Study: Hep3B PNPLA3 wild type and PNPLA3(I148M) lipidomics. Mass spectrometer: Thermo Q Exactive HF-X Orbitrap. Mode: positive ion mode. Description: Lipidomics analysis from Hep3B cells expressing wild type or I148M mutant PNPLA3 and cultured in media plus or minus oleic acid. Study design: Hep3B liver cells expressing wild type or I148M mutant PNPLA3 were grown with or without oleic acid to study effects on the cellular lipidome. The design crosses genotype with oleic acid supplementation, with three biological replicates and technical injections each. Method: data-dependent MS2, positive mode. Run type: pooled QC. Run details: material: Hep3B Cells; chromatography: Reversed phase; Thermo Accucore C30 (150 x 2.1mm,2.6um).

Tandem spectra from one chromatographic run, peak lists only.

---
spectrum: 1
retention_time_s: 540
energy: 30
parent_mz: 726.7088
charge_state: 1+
Mz: [51.9185, 65.8901, 87.8719, 118.9088, 151.9168, 184.0733, 302.7987, 411.2468, 468.0624]
rel: [26, 23, 23, 27, 22, 100, 87, 28, 25]

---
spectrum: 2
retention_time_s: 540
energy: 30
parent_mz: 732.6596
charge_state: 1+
Mz: [55.9986, 89.0602, 302.7985, 310.1373, 384.3248, 548.1028]
rel: [33, 48, 67, 33, 100, 39]

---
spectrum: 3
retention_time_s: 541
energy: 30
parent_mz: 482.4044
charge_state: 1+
Mz: [89.0601, 89.1202, 123.8647, 133.0859, 155.0608, 166.0966, 294.8133, 302.7850, 302.8014]
rel: [100, 33, 33, 73, 35, 36, 35, 84, 38]

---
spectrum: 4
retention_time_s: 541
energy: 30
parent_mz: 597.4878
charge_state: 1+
Mz: [68.9731, 91.0540, 95.0860, 184.8473, 228.0669, 308.9848, 311.7598, 367.3804, 424.0001, 495.3077]
rel: [54, 49, 100, 49, 57, 53, 51, 60, 58, 65]

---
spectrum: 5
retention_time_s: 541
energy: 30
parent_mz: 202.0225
Mz: [97.1296, 117.1272, 125.1199, 167.1063, 179.0063, 185.0802, 185.1168, 202.0222]
rel: [8, 8, 7, 27, 100, 13, 12, 25]

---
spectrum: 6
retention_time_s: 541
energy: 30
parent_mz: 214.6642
Mz: [61.9814, 62.8966, 114.1045, 118.9489, 121.8686, 128.9458, 137.0596, 155.0704, 167.0928, 206.1924]
rel: [69, 82, 72, 77, 65, 65, 100, 80, 81, 66]

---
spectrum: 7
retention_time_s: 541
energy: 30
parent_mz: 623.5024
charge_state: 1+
Mz: [67.0549, 69.0704, 135.1162, 197.8097, 266.2918, 302.7818, 302.8019, 339.2878, 390.7463, 567.1373]
rel: [54, 64, 50, 49, 50, 100, 95, 62, 57, 53]

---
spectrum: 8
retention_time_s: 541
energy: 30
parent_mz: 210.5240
Mz: [53.0742, 59.0497, 61.9797, 87.0444, 107.0704, 149.0595, 157.8215, 168.0659]
rel: [69, 68, 61, 90, 69, 100, 58, 87]

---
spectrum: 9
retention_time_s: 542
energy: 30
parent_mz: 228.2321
Mz: [84.9601, 149.0592, 165.1476, 205.0391, 228.2319]
rel: [13, 20, 8, 15, 100]

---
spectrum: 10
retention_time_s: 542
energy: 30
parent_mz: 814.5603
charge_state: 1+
Mz: [88.0255, 92.0764, 114.1279, 302.8015, 465.7183, 489.5393, 551.1878, 728.6162, 751.7637, 812.7237]
rel: [33, 43, 100, 69, 33, 37, 40, 36, 34, 37]

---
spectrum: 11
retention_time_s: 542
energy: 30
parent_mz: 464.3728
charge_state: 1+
Mz: [157.1204, 172.2133, 197.8095, 229.9102, 236.8857, 253.0447, 291.2581, 302.7990, 304.3541, 326.2000]
rel: [31, 35, 35, 29, 29, 30, 34, 100, 30, 30]

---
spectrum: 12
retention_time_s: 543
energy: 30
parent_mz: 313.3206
Mz: [54.0044, 71.0860, 92.8927, 95.0601, 142.1588, 144.8669, 146.1389, 172.1694, 302.7929, 313.3201]
rel: [23, 26, 22, 23, 62, 34, 23, 62, 100, 54]

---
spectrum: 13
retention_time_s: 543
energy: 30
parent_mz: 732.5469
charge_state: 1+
Mz: [68.8873, 73.9429, 89.0600, 302.7848, 370.1028, 384.3260, 452.8513, 563.3499, 691.1479]
rel: [52, 54, 54, 92, 53, 100, 56, 60, 54]

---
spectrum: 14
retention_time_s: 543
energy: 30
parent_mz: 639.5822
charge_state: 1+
Mz: [105.0703, 110.0988, 128.1471, 225.8695, 227.9429, 240.9716, 302.7966, 350.9564, 358.3095, 415.2694]
rel: [50, 43, 49, 39, 47, 39, 70, 43, 100, 46]

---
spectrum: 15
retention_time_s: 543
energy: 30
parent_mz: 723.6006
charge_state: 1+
Mz: [87.9377, 138.0726, 140.0813, 184.0733, 201.8340, 296.8304, 302.7880, 635.9999, 700.8201, 723.5992]
rel: [8, 7, 8, 22, 8, 10, 30, 8, 9, 100]

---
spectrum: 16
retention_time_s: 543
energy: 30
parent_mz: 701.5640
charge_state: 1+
Mz: [105.0702, 117.0700, 131.0859, 184.0733, 302.7828, 302.8033, 355.2981, 358.3100, 384.3255, 401.3519]
rel: [7, 5, 3, 33, 7, 5, 16, 3, 100, 22]

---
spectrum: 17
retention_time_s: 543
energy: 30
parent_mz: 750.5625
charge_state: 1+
Mz: [85.8661, 89.9396, 184.0731, 302.7952, 415.8003, 464.9526]
rel: [14, 17, 100, 30, 20, 17]

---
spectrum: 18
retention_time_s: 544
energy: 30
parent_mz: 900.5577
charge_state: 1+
Mz: [133.0009, 202.0274, 210.9927, 211.0023, 211.0180, 255.8434, 302.7801, 302.7985, 396.9930, 831.2356]
rel: [10, 13, 18, 100, 19, 10, 13, 24, 10, 10]

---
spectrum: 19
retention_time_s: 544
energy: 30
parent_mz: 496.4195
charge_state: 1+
Mz: [55.9159, 74.9930, 85.9217, 89.0600, 103.0257, 133.0858, 210.9736, 210.9917, 211.0130, 484.9278]
rel: [33, 33, 31, 49, 37, 50, 40, 100, 34, 37]

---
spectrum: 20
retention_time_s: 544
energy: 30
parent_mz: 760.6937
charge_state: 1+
Mz: [62.0905, 89.0600, 133.0862, 302.7886, 344.0147, 369.9839, 384.3239, 440.2289, 519.3185, 660.6843]
rel: [43, 52, 35, 100, 28, 28, 48, 26, 30, 31]

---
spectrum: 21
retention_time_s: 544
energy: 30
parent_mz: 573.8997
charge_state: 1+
Mz: [61.0437, 73.0910, 102.8688, 135.0434, 199.9263, 215.1554, 368.9179, 409.3079, 518.5502]
rel: [23, 27, 26, 25, 27, 100, 26, 34, 33]

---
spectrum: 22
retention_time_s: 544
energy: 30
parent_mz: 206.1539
Mz: [63.8953, 160.0962, 170.1879, 186.7874, 188.1068, 193.8413, 206.1537]
rel: [5, 9, 6, 5, 6, 6, 100]

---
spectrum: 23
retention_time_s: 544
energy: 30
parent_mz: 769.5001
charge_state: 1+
Mz: [199.1688, 302.7918, 392.2661, 476.1580, 506.7843, 520.5272, 588.4996]
rel: [42, 100, 44, 49, 50, 46, 45]

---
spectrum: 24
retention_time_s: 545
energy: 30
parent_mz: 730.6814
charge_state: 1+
Mz: [74.0969, 184.0731, 185.0767, 211.8596, 211.8725, 283.8462, 286.7544, 302.7910, 384.3263, 605.0343]
rel: [85, 65, 26, 56, 100, 25, 24, 47, 27, 24]

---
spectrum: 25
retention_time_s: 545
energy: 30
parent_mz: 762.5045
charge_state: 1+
Mz: [85.0923, 94.0800, 98.9568, 113.9924, 178.1430, 302.7868, 375.9955]
rel: [33, 27, 34, 29, 32, 100, 38]

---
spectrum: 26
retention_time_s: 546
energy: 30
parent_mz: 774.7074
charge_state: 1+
Mz: [74.0970, 184.0732, 302.1943, 302.7788, 302.8000, 384.3253, 398.7643, 401.3497, 467.5670, 550.5723]
rel: [100, 19, 12, 20, 32, 23, 11, 11, 12, 12]

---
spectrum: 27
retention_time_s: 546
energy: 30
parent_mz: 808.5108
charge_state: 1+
Mz: [61.9927, 185.0246, 214.0167, 302.7957, 591.2745, 720.5479]
rel: [27, 21, 100, 27, 26, 26]

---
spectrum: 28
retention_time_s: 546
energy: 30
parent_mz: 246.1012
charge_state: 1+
Mz: [73.0410, 84.9603, 163.0274, 169.0858, 213.8198, 230.7549]
rel: [40, 100, 47, 42, 42, 39]

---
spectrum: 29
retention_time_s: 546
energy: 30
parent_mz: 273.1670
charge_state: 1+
Mz: [143.0485, 188.1560, 213.2433, 237.2298, 255.1743, 273.1663]
rel: [13, 15, 14, 14, 22, 100]

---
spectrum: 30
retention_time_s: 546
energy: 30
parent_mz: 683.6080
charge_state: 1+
Mz: [62.0361, 100.1123, 211.7859, 211.7983, 302.7860, 355.2985, 365.3345, 372.9962, 384.3254, 588.0918]
rel: [12, 18, 17, 73, 18, 24, 12, 13, 100, 12]

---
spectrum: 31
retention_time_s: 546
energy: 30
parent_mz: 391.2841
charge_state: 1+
Mz: [91.0244, 149.0233, 182.7899, 302.7892, 318.2963]
rel: [20, 100, 18, 75, 20]

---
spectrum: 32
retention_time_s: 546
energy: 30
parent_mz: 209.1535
Mz: [62.9026, 84.9602, 85.9585, 88.0774, 99.0005, 101.1283, 102.9140, 149.0236, 166.9119, 209.1532]
rel: [25, 24, 21, 21, 23, 22, 23, 40, 24, 100]

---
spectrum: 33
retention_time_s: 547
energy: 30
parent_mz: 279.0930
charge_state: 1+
Mz: [52.8988, 255.2060, 268.8354, 279.0930]
rel: [6, 7, 6, 100]

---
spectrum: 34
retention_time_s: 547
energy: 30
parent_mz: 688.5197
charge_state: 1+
Mz: [89.0601, 133.0859, 141.0468, 225.9741, 266.7765, 295.0447, 302.7809, 302.8013, 441.1377, 468.9183]
rel: [91, 61, 42, 42, 43, 42, 60, 100, 44, 43]

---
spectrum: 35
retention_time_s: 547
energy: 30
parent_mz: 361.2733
Mz: [81.8727, 124.9763, 140.0488, 161.0321, 212.1006, 212.1184, 232.8394, 302.7928]
rel: [31, 31, 30, 29, 100, 72, 32, 35]

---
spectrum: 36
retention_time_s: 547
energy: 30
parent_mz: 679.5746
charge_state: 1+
Mz: [86.0969, 184.0731, 185.0766]
rel: [3, 100, 17]

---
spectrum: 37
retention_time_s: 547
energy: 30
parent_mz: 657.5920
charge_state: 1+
Mz: [101.8486, 105.0703, 184.0729, 302.7869, 358.3101, 384.3256, 470.5287, 478.1283, 485.1665, 486.7458]
rel: [13, 15, 11, 44, 100, 50, 12, 11, 12, 11]

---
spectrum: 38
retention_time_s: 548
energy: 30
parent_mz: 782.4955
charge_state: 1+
Mz: [91.0545, 108.1409, 184.0730, 287.8539, 302.7808, 302.8008, 313.2736, 343.0757, 604.0239, 701.9038]
rel: [48, 39, 100, 40, 55, 85, 49, 37, 43, 42]

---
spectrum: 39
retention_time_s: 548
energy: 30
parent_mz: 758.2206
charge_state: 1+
Mz: [116.9802, 225.9754, 302.7825, 302.8029, 402.4021, 419.2833, 507.5373, 525.2110, 638.1923]
rel: [33, 42, 100, 57, 34, 38, 39, 37, 39]

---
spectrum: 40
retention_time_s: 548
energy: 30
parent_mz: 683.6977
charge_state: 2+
Mz: [131.0855, 184.0730, 214.6605, 214.6702, 264.2684, 302.7941, 355.2996, 384.3255, 401.3514, 647.6347]
rel: [8, 13, 7, 12, 9, 16, 16, 100, 27, 24]

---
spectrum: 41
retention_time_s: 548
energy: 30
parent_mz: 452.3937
Mz: [71.0961, 80.8884, 82.9803, 152.9615, 214.1626, 359.1870, 400.2949, 415.9304]
rel: [21, 18, 17, 21, 100, 21, 19, 18]

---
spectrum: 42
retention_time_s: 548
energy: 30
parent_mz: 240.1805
Mz: [73.0290, 77.0613, 89.0602, 133.0860, 134.8348, 139.9781, 175.2260, 184.0267, 195.1229]
rel: [74, 47, 80, 79, 51, 47, 45, 48, 100]

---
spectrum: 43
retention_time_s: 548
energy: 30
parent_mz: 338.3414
Mz: [56.9310, 299.2106, 302.1517, 302.7837, 302.8040, 303.8907]
rel: [46, 45, 48, 96, 100, 46]

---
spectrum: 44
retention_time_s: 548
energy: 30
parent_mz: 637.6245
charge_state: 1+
Mz: [100.1123, 229.9963, 242.0408, 302.7866, 302.8120, 355.3669, 381.3831, 385.2700, 414.8464, 615.4076]
rel: [63, 61, 65, 100, 63, 67, 62, 60, 61, 65]

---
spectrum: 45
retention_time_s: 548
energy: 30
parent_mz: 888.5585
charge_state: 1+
Mz: [135.1730, 148.9060, 164.8525, 185.9298, 268.8980, 302.7949, 352.7782, 383.1395, 436.9629, 584.0358]
rel: [23, 23, 25, 24, 26, 100, 25, 24, 30, 29]

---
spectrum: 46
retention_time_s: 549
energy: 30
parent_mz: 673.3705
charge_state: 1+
Mz: [63.9806, 75.9443, 89.0600, 174.9607, 302.7874, 302.8047, 422.4072, 500.3540, 630.5845, 662.5031]
rel: [29, 32, 30, 32, 100, 30, 28, 28, 32, 30]

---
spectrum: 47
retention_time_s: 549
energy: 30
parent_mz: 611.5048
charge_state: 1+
Mz: [60.9545, 81.0703, 91.0900, 172.8512, 202.7754, 238.1463, 302.7912, 338.9094, 349.2906, 523.8951]
rel: [22, 26, 23, 24, 23, 28, 100, 24, 24, 27]

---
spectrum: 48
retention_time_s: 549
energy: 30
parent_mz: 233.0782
Mz: [54.7647, 62.2721, 72.1237, 97.8187, 111.9242, 123.8064, 165.3622, 180.3289, 199.0720, 233.0786]
rel: [36, 68, 38, 36, 37, 34, 37, 40, 37, 100]

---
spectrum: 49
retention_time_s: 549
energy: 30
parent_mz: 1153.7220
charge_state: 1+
Mz: [84.8831, 208.9187, 264.2686, 302.7941, 396.2368, 399.9873, 900.9330, 925.0928]
rel: [14, 17, 100, 27, 15, 15, 18, 18]

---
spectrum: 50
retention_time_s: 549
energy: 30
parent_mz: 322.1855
Mz: [250.7652, 267.0558, 290.2414, 302.7954, 311.7794]
rel: [60, 60, 63, 100, 61]

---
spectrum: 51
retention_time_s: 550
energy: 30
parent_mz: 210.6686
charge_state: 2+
Mz: [97.3614, 107.0705, 128.0189, 149.0596, 151.0750, 214.9966, 222.3729, 229.2593, 308.2660, 409.4850]
rel: [28, 37, 51, 100, 40, 86, 30, 29, 29, 31]

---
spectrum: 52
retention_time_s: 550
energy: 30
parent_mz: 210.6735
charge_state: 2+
Mz: [104.2632, 114.2789, 128.0189, 147.0507, 149.0595, 151.0755, 214.6650, 214.6749, 214.9801, 214.9939]
rel: [27, 28, 56, 28, 100, 33, 48, 35, 28, 49]

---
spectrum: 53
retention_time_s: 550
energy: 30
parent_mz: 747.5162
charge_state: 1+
Mz: [260.1244, 302.7899, 311.2574, 339.2893, 384.3250, 385.3293, 401.3519, 402.3553, 611.4458, 702.8701]
rel: [12, 53, 28, 24, 77, 100, 26, 28, 12, 16]

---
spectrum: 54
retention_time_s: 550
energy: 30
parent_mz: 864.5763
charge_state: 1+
Mz: [81.9040, 125.9937, 302.7822, 324.7816, 701.6004, 717.0854, 800.9498]
rel: [40, 45, 100, 47, 53, 52, 49]

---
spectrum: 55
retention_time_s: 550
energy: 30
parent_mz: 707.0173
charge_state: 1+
Mz: [139.8165, 165.0325, 184.0732, 193.8093, 302.7898, 346.1586, 382.9859, 409.3103, 494.7000, 529.9177]
rel: [29, 26, 74, 26, 100, 30, 29, 26, 28, 30]

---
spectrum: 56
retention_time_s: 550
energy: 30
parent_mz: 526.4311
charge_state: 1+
Mz: [61.9847, 63.8879, 89.0602, 126.1328, 133.0858, 158.1049, 205.7749, 219.8543, 302.7911, 501.3564]
rel: [28, 31, 100, 30, 100, 27, 29, 27, 36, 36]

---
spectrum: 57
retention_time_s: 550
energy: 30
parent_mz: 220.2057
Mz: [174.7973, 175.8919, 214.9961, 220.2058]
rel: [11, 10, 35, 100]

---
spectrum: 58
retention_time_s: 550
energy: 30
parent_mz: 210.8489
Mz: [74.1043, 105.0337, 123.0807, 128.0191, 149.0595, 151.0750, 153.0904]
rel: [25, 30, 33, 57, 100, 51, 34]

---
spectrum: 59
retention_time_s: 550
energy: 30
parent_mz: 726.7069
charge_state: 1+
Mz: [54.0468, 184.0733, 214.9960, 381.3841, 386.9370, 387.9540, 423.2253, 508.0433, 511.7374, 645.6280]
rel: [45, 82, 100, 86, 47, 50, 50, 67, 48, 81]

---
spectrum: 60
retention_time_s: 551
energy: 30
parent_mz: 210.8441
Mz: [105.0339, 106.9263, 114.8478, 123.0805, 128.0191, 149.0596, 177.9892]
rel: [61, 32, 33, 51, 58, 100, 34]

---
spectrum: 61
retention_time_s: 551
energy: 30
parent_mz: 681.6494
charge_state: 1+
Mz: [100.1124, 184.0732, 185.0767, 186.0774, 211.0768, 211.0893, 302.7833, 364.3570, 381.3835, 645.6287]
rel: [33, 52, 19, 13, 26, 11, 7, 25, 100, 27]

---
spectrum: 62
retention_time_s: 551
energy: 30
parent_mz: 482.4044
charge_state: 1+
Mz: [89.0601, 133.0861, 144.8651, 209.2304, 213.1501, 302.7841, 302.8037, 381.0274, 462.4268, 470.2840]
rel: [100, 69, 35, 38, 43, 69, 63, 35, 39, 35]

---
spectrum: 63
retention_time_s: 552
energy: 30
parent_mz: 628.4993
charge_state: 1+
Mz: [89.0600, 116.9545, 118.8459, 133.0857, 140.8896, 302.7789, 302.7997, 462.3428, 511.2673]
rel: [97, 25, 27, 63, 28, 57, 100, 30, 27]

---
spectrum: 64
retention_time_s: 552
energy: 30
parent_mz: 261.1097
Mz: [59.9453, 94.1196, 126.9154, 159.9692, 160.1056, 168.1494, 169.1619, 173.7880, 261.1103]
rel: [34, 36, 39, 43, 35, 37, 37, 35, 100]

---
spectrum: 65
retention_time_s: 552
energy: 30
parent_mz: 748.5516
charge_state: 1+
Mz: [184.0730, 188.9338, 254.0687, 302.7821, 302.8018, 384.3233, 385.3289, 417.7290, 561.2095, 702.2625]
rel: [100, 11, 11, 19, 18, 11, 14, 12, 11, 14]

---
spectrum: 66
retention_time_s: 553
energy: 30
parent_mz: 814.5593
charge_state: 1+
Mz: [114.1279, 151.9791, 170.1750, 265.2769, 292.9826, 302.8007, 339.2890, 365.8251, 444.0461, 499.9696]
rel: [64, 37, 38, 37, 38, 76, 100, 39, 45, 45]

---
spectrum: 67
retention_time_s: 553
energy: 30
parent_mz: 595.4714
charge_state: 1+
Mz: [57.0705, 71.0861, 81.0703, 95.0858, 131.0857, 169.9536, 302.7899, 303.0016]
rel: [63, 41, 49, 56, 37, 33, 100, 38]

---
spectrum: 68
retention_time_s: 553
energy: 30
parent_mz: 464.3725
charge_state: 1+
Mz: [65.9781, 255.8714, 284.0123, 302.7794, 302.8004, 402.3919, 423.9022, 430.9663]
rel: [40, 35, 37, 61, 100, 39, 36, 34]

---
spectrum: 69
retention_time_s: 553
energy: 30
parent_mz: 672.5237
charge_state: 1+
Mz: [62.0498, 65.0819, 89.0601, 133.0859, 172.1893, 289.9252, 302.7968, 317.7129, 518.5709, 579.1464]
rel: [51, 46, 81, 87, 48, 46, 100, 49, 47, 53]

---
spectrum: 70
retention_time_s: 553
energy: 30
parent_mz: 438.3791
Mz: [50.0237, 89.0602, 160.8976, 214.1384, 214.1496, 226.2558, 296.2610, 302.3237, 302.7926, 410.1338]
rel: [31, 47, 32, 100, 52, 29, 34, 30, 38, 30]

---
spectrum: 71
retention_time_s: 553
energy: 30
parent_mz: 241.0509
Mz: [81.0707, 95.9963, 104.8730, 162.9926, 177.0081, 214.1216, 214.1362, 241.0506]
rel: [27, 28, 26, 33, 54, 34, 100, 80]

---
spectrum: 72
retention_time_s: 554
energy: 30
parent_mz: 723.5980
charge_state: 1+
Mz: [86.0529, 86.0968, 116.0714, 146.9815, 302.7957, 444.6902, 540.4744, 631.6120, 664.4614, 723.6006]
rel: [5, 18, 5, 24, 15, 5, 100, 5, 7, 65]

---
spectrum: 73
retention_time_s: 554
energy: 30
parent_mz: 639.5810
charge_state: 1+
Mz: [105.0701, 186.8374, 265.0941, 302.7965, 306.0928, 332.7302, 358.3098, 388.9833]
rel: [53, 24, 24, 92, 25, 29, 100, 25]

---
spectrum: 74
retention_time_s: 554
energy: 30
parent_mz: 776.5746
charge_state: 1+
Mz: [70.9878, 74.0968, 84.8785, 184.0728, 302.7833, 302.8029, 544.5235, 772.7417]
rel: [26, 27, 21, 100, 39, 40, 27, 28]

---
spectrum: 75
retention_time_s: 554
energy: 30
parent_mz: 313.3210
Mz: [50.8971, 91.0549, 142.1587, 172.1693, 239.8900, 245.3087, 263.8955, 282.7327, 302.8011, 313.3207]
rel: [37, 43, 100, 66, 34, 35, 50, 36, 79, 94]

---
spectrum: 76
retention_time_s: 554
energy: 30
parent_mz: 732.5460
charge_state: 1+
Mz: [89.0599, 131.0696, 240.9430, 302.7842, 302.8032, 377.8307, 384.3265, 402.4366, 431.2539, 701.7988]
rel: [77, 44, 42, 100, 67, 47, 48, 43, 47, 45]

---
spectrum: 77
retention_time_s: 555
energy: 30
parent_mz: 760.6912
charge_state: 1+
Mz: [62.0674, 199.9984, 210.9914, 211.0041, 302.7935, 384.3254, 393.2361, 403.0020, 415.2881, 526.5020]
rel: [16, 15, 44, 100, 40, 46, 14, 15, 16, 14]

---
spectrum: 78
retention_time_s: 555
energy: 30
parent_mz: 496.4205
Mz: [89.0601, 101.9788, 107.9765, 133.0861, 302.7870]
rel: [100, 44, 48, 68, 53]

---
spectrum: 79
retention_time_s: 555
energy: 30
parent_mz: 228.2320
Mz: [84.9601, 99.0093, 143.9485, 149.0596, 205.0397, 215.1399, 215.1503, 228.2321]
rel: [17, 10, 11, 32, 16, 12, 38, 100]

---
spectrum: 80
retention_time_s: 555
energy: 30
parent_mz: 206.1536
Mz: [52.9830, 102.0601, 126.8567, 188.1071, 194.2069, 206.1536]
rel: [7, 6, 6, 9, 6, 100]

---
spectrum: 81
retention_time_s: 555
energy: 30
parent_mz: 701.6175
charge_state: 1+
Mz: [86.0969, 184.0732]
rel: [4, 100]

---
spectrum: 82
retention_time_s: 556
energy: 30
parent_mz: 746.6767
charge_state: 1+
Mz: [89.0600, 117.0700, 131.0852, 145.1009, 302.7975, 355.2989, 384.3254, 401.3516, 701.7475, 744.7054]
rel: [8, 4, 5, 5, 11, 10, 100, 29, 5, 4]

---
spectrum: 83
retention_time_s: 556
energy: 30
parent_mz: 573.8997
Mz: [118.1481, 140.0702, 188.1725, 268.1602, 302.7850, 302.8023, 330.0123, 383.7686, 442.5103, 511.9149]
rel: [66, 57, 58, 51, 100, 65, 60, 56, 55, 57]

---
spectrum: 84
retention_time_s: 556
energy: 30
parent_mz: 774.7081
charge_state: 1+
Mz: [62.0212, 74.0970, 117.0824, 184.0734, 302.7888, 351.2071, 384.3250, 732.1804, 733.3680, 768.8927]
rel: [13, 100, 12, 12, 20, 11, 26, 12, 11, 13]

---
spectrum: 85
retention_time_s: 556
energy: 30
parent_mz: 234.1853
Mz: [58.0824, 64.9840, 68.8947, 73.0290, 95.8718, 144.1544, 173.8825, 188.0918, 224.1197, 234.1848]
rel: [11, 9, 8, 25, 8, 9, 8, 16, 8, 100]

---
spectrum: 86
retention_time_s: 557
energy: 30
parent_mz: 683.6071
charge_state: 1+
Mz: [105.0700, 184.0730, 231.9892, 264.2683, 265.2720, 302.7920, 355.2984, 384.3254, 560.0938, 614.7945]
rel: [21, 31, 12, 20, 16, 42, 14, 100, 13, 11]

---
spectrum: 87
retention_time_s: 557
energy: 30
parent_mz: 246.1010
Mz: [55.0663, 84.9602, 94.1105, 105.8632, 125.9526, 186.0434, 232.0892, 238.2716]
rel: [55, 100, 51, 50, 52, 79, 56, 55]

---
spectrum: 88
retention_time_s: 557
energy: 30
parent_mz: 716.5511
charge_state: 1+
Mz: [89.0600, 133.0857, 184.0730, 211.7885, 221.8498, 263.7544, 324.8498, 357.0381, 384.3258, 432.4853]
rel: [12, 8, 100, 44, 9, 8, 8, 9, 12, 9]

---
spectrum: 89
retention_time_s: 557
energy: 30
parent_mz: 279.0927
Mz: [53.0350, 70.9113, 87.0870, 149.0233, 153.0146, 225.2334, 279.0927]
rel: [6, 6, 6, 23, 6, 6, 100]

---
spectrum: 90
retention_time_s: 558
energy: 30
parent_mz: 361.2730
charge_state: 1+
Mz: [54.0188, 57.8926, 64.9580, 128.1195, 160.0056, 168.9707, 211.8329, 211.8459, 302.7924, 314.9117]
rel: [13, 16, 15, 15, 15, 16, 100, 29, 34, 16]

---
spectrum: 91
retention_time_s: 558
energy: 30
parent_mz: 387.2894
Mz: [80.1062, 93.0699, 123.1495, 160.7984, 176.9105, 214.9911, 278.0335]
rel: [54, 70, 52, 53, 57, 100, 56]

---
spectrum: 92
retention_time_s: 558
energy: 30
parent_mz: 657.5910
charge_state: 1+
Mz: [105.0701, 222.9038, 254.9956, 302.7993, 358.3097, 384.3264, 442.9000]
rel: [21, 15, 16, 28, 100, 34, 18]

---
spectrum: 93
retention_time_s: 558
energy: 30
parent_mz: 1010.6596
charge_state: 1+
Mz: [116.9499, 250.2522, 302.7863, 412.3905, 459.6747, 562.9717, 701.8794]
rel: [21, 100, 88, 23, 22, 20, 26]

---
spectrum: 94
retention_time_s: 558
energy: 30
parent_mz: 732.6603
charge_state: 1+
Mz: [74.9942, 170.0488, 200.9814, 249.0381, 302.7891, 314.2500, 439.5311, 522.2908, 577.3598]
rel: [29, 30, 35, 33, 100, 40, 37, 36, 39]

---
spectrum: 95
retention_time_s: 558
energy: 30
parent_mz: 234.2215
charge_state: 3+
Mz: [61.9824, 73.0289, 103.3927, 182.3952, 188.0914, 209.4638, 214.8758, 217.1064, 234.2212, 506.7815]
rel: [13, 19, 13, 12, 24, 12, 45, 23, 100, 14]

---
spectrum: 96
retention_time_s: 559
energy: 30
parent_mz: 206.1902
Mz: [92.9119, 137.1642, 156.8181, 191.9725, 206.1900]
rel: [9, 11, 10, 9, 100]

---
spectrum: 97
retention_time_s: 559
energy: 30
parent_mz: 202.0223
Mz: [65.0850, 121.1010, 124.1104, 149.0959, 166.0420, 167.1066, 179.0063, 185.0806, 185.1171, 202.0226]
rel: [8, 10, 7, 13, 7, 31, 100, 11, 10, 14]

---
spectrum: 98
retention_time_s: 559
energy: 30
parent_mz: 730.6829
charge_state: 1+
Mz: [74.0970, 112.9236, 184.0733, 281.7718, 302.7953, 537.8858, 587.2263]
rel: [92, 28, 92, 27, 100, 38, 30]

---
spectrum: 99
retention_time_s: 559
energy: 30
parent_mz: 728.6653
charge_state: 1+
Mz: [68.9792, 86.0967, 139.0287, 184.0731, 291.1857, 302.7950, 304.7623, 315.7575, 318.1903, 384.3250]
rel: [3, 6, 3, 100, 4, 15, 3, 3, 4, 14]

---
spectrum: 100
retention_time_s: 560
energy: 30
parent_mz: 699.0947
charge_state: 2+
Mz: [302.7978, 352.3075, 417.3465, 700.9691, 715.5038, 719.4266, 905.4837, 920.3322, 962.5008, 1078.6895]
rel: [100, 33, 39, 47, 35, 34, 33, 33, 38, 32]

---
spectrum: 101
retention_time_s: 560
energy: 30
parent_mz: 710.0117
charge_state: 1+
Mz: [168.9832, 258.9532, 302.7802, 302.7994, 347.3839, 416.4546, 478.4691, 480.4836, 568.2098, 589.2038]
rel: [57, 54, 65, 100, 58, 65, 73, 54, 73, 56]

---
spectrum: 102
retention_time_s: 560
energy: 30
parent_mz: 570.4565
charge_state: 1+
Mz: [83.9938, 89.0600, 133.0857, 269.9681, 286.3097, 289.1192, 302.7831, 302.8038, 321.3477, 469.8940]
rel: [19, 92, 100, 20, 23, 21, 66, 35, 23, 21]

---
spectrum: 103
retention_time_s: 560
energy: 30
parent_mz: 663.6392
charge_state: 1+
Mz: [61.9818, 100.1123, 168.1423, 214.9966, 258.2791, 306.0089, 364.3563, 381.3835, 646.5255]
rel: [13, 22, 13, 50, 15, 12, 17, 100, 16]

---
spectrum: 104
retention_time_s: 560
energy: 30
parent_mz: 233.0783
Mz: [67.9856, 102.8619, 145.9390, 233.0786]
rel: [51, 45, 48, 100]

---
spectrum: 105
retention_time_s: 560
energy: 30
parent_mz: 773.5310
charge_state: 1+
Mz: [102.9965, 143.0658, 148.1947, 236.9346, 268.8335, 302.7866, 339.2886, 488.8048, 663.3384, 757.0594]
rel: [24, 34, 27, 28, 29, 100, 59, 31, 31, 34]

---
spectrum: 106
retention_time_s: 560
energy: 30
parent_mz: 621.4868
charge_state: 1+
Mz: [67.0548, 81.0703, 91.0547, 95.0858, 109.1011, 213.1795, 213.1924, 285.9534, 302.7926, 491.2490]
rel: [50, 87, 45, 63, 41, 97, 100, 41, 46, 37]

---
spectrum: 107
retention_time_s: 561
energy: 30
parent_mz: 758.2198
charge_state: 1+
Mz: [117.0306, 127.8589, 234.9262, 299.0604, 302.7981, 383.2234, 403.0215, 511.1227, 568.4125, 734.6146]
rel: [26, 27, 25, 28, 100, 27, 26, 28, 29, 31]

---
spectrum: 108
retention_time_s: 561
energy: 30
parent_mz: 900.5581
Mz: [274.7644, 302.7751, 302.7999, 559.0391, 561.3201, 577.6136, 607.4537, 676.2659, 703.3843, 815.1364]
rel: [32, 54, 100, 31, 38, 33, 33, 30, 37, 43]

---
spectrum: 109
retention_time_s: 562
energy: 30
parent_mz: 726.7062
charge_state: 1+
Mz: [62.0940, 86.0968, 146.9816, 184.0730, 302.7897, 381.3833, 385.3287, 521.4539, 543.4359, 715.3276]
rel: [11, 26, 100, 12, 27, 17, 11, 25, 30, 11]

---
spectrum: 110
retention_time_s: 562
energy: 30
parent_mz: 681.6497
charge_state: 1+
Mz: [62.0630, 100.1123, 105.0700, 184.0730, 211.0827, 302.7818, 364.3572, 381.3835, 381.4098, 645.6270]
rel: [7, 33, 5, 11, 35, 8, 29, 100, 9, 27]

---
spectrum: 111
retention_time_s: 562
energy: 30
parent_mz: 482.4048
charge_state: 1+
Mz: [50.0566, 89.0601, 96.1252, 131.1420, 133.0859, 188.1482, 215.9487, 302.7832, 302.8040, 463.1598]
rel: [27, 39, 26, 28, 50, 27, 25, 100, 53, 28]

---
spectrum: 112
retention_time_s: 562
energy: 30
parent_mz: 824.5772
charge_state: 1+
Mz: [94.0458, 145.0461, 182.1556, 184.0734, 255.2876, 302.7900, 493.3729, 564.9216, 580.1191]
rel: [15, 14, 16, 100, 13, 23, 15, 14, 16]

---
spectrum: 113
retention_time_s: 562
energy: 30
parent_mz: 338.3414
Mz: [62.0010, 78.0802, 81.0703, 138.1632, 166.9155, 301.7848]
rel: [100, 74, 93, 80, 74, 80]

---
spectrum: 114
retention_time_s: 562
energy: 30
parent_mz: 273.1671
Mz: [95.9116, 221.0694, 255.1737, 273.1664]
rel: [18, 16, 32, 100]

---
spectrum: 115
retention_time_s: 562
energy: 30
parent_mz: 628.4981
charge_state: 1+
Mz: [83.8847, 89.0600, 133.0856, 159.8064, 222.8497, 265.0077, 302.7941, 307.2777, 464.8200, 625.3308]
rel: [21, 51, 47, 22, 21, 22, 100, 29, 23, 22]

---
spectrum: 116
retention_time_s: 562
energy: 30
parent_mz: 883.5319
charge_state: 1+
Mz: [97.9164, 292.9804, 296.3664, 302.7828, 373.7370, 539.1780, 547.9246, 577.7884, 596.6053, 653.0334]
rel: [80, 85, 81, 91, 89, 90, 100, 99, 90, 80]

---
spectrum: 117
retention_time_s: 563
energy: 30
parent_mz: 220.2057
Mz: [94.0478, 109.1350, 220.2056]
rel: [8, 7, 100]

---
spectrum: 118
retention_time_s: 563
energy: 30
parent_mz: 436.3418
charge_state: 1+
Mz: [69.0351, 71.0504, 107.0970, 113.0631, 116.8649, 121.9412, 126.0371, 217.8380, 302.7872, 316.8527]
rel: [96, 84, 87, 89, 92, 86, 85, 90, 100, 97]
